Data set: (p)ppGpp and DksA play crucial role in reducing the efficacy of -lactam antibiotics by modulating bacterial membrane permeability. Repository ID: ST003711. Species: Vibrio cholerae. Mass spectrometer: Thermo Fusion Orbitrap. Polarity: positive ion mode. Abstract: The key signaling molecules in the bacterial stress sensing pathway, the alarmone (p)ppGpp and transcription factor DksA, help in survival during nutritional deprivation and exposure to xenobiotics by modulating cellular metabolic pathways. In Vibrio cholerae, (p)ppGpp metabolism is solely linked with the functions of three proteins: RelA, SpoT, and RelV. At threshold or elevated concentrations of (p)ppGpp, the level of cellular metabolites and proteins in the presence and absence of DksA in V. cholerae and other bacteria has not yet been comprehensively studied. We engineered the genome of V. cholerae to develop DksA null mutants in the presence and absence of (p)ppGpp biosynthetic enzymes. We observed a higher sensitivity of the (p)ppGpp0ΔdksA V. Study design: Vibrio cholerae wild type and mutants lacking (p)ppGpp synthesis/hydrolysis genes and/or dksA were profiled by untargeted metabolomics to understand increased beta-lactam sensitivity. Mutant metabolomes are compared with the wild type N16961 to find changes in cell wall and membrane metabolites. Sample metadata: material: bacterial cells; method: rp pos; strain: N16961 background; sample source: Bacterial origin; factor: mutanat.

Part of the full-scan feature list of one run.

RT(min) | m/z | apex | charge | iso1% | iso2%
8.97 | 455.1314 | 2.1e4 | - | - | -
8.97 | 185.1173 | 1.9e4 | - | - | -
8.97 | 144.1384 | 1.5e4 | - | - | -
8.97 | 468.1019 | 7.5e3 | - | - | -
8.97 | 318.1444 | 7.2e3 | - | - | -
8.97 | 229.1432 | 5.6e3 | - | - | -
8.97 | 149.1325 | 4.9e3 | - | - | -
8.97 | 219.1381 | 4.2e3 | - | - | -
9.00 | 419.1702 | 2.4e4 | - | - | -
9.00 | 275.1253 | 1.5e4 | - | - | -
9.00 | 277.1047 | 1.2e4 | - | - | -
9.00 | 165.0910 | 1.2e4 | - | - | -
9.00 | 253.1430 | 1.0e4 | - | - | -
9.00 | 186.2216 | 8.1e3 | - | - | -
9.00 | 256.0792 | 5.6e3 | - | - | -
9.03 | 203.1067 | 3.2e4 | - | - | -
9.03 | 307.1157 | 1.7e4 | - | - | -
9.03 | 206.1023 | 1.3e4 | - | - | -
9.03 | 141.0911 | 1.1e4 | - | - | -
9.03 | 243.0992 | 1.0e4 | - | - | -
9.03 | 225.1484 | 1.0e4 | - | - | -
9.03 | 235.1304 | 7.9e3 | - | - | -
9.03 | 75.0442 | 7.4e3 | - | - | -
9.03 | 151.0754 | 7.3e3 | - | - | -
9.03 | 241.1799 | 7.2e3 | - | - | -
9.03 | 307.1517 | 6.3e3 | - | - | -
9.03 | 137.0296 | 5.8e3 | - | - | -
9.03 | 250.9031 | 5.1e3 | - | - | -
9.03 | 225.1851 | 5.1e3 | - | - | -
9.06 | 157.0836 | 3.2e4 | - | - | -
9.06 | 184.0581 | 3.2e4 | - | - | -
9.06 | 223.0962 | 1.4e4 | - | - | -
9.06 | 442.3010 | 1.2e4 | - | - | -
9.06 | 225.0886 | 8.7e3 | - | - | -
9.06 | 229.1436 | 6.1e3 | - | - | -
9.06 | 138.0550 | 5.6e3 | - | - | -
9.09 | 278.2690 | 2.3e4 | - | - | -
9.09 | 229.1199 | 1.6e4 | - | - | -
9.09 | 351.2492 | 1.0e4 | - | - | -
9.09 | 88.9911 | 9.5e3 | - | - | -
9.09 | 231.0998 | 8.2e3 | - | - | -
9.09 | 313.2738 | 7.1e3 | - | - | -
9.09 | 253.1799 | 6.0e3 | - | - | -
9.09 | 191.1431 | 5.6e3 | - | - | -
9.12 | 239.1258 | 2.3e4 | - | - | -
9.12 | 193.1223 | 2.2e4 | - | - | -
9.12 | 179.1043 | 1.9e4 | - | - | -
9.12 | 94.0653 | 1.4e4 | - | - | -
9.12 | 367.2692 | 1.3e4 | - | - | -
9.12 | 389.2511 | 1.1e4 | - | - | -
9.12 | 163.1118 | 1.1e4 | - | - | -
9.12 | 197.1148 | 8.5e3 | - | - | -
9.12 | 186.1182 | 6.8e3 | - | - | -
9.12 | 239.0891 | 6.2e3 | - | - | -
9.12 | 303.1205 | 6.2e3 | - | - | -
9.15 | 163.0390 | 3.2e4 | - | - | -
9.15 | 181.0496 | 2.0e4 | - | - | -
9.15 | 113.1074 | 1.4e4 | - | - | -
9.15 | 133.9589 | 7.9e3 | - | - | -
9.17 | 279.1203 | 2.5e4 | - | - | -
9.17 | 293.1359 | 2.4e4 | - | - | -
9.17 | 115.1118 | 2.2e4 | - | - | -
9.17 | 80.9480 | 1.9e4 | - | - | -
9.17 | 257.0784 | 1.3e4 | - | - | -
9.17 | 288.1805 | 1.1e4 | - | - | -
9.17 | 265.1408 | 1.0e4 | - | - | -
9.17 | 162.9737 | 8.5e3 | - | - | -
9.17 | 378.2399 | 8.0e3 | - | - | -
9.17 | 665.4949 | 7.1e3 | - | - | -
9.20 | 150.1125 | 3.2e4 | - | - | -
9.20 | 257.1148 | 1.4e4 | - | - | -
9.20 | 215.1043 | 1.1e4 | - | - | -
9.20 | 105.0398 | 8.2e3 | - | - | -
9.20 | 302.1445 | 8.0e3 | - | - | -
9.20 | 349.1811 | 6.8e3 | - | - | -
9.23 | 195.1016 | 3.2e4 | - | - | -
9.23 | 305.1359 | 2.0e4 | - | - | -
9.23 | 187.1329 | 1.5e4 | - | - | -
9.23 | 152.9693 | 1.4e4 | - | - | -
9.23 | 235.1333 | 1.1e4 | - | - | -
9.23 | 227.1643 | 6.9e3 | - | - | -
9.26 | 219.1355 | 3.3e4 | - | - | -
9.26 | 241.1800 | 1.2e4 | - | - | -
9.26 | 299.1256 | 1.2e4 | - | - | -
9.26 | 229.1799 | 9.1e3 | - | - | -
9.26 | 237.1488 | 7.9e3 | - | - | -
9.26 | 315.1566 | 7.6e3 | - | - | -
9.26 | 457.3501 | 6.4e3 | - | - | -
9.29 | 253.0836 | 3.2e4 | - | - | -
9.29 | 279.0934 | 2.4e4 | - | - | -
9.29 | 121.1013 | 1.5e4 | - | - | -
9.29 | 137.0962 | 1.4e4 | - | - | -
9.29 | 185.0961 | 1.3e4 | - | - | -
9.29 | 243.1354 | 1.0e4 | - | - | -
9.29 | 218.0280 | 5.6e3 | - | - | -
9.32 | 261.1460 | 2.9e4 | - | - | -
9.32 | 393.2976 | 2.7e4 | - | - | -
9.32 | 183.1380 | 1.4e4 | - | - | -
9.32 | 478.3680 | 1.2e4 | - | - | -
9.32 | 307.1905 | 9.4e3 | - | - | -
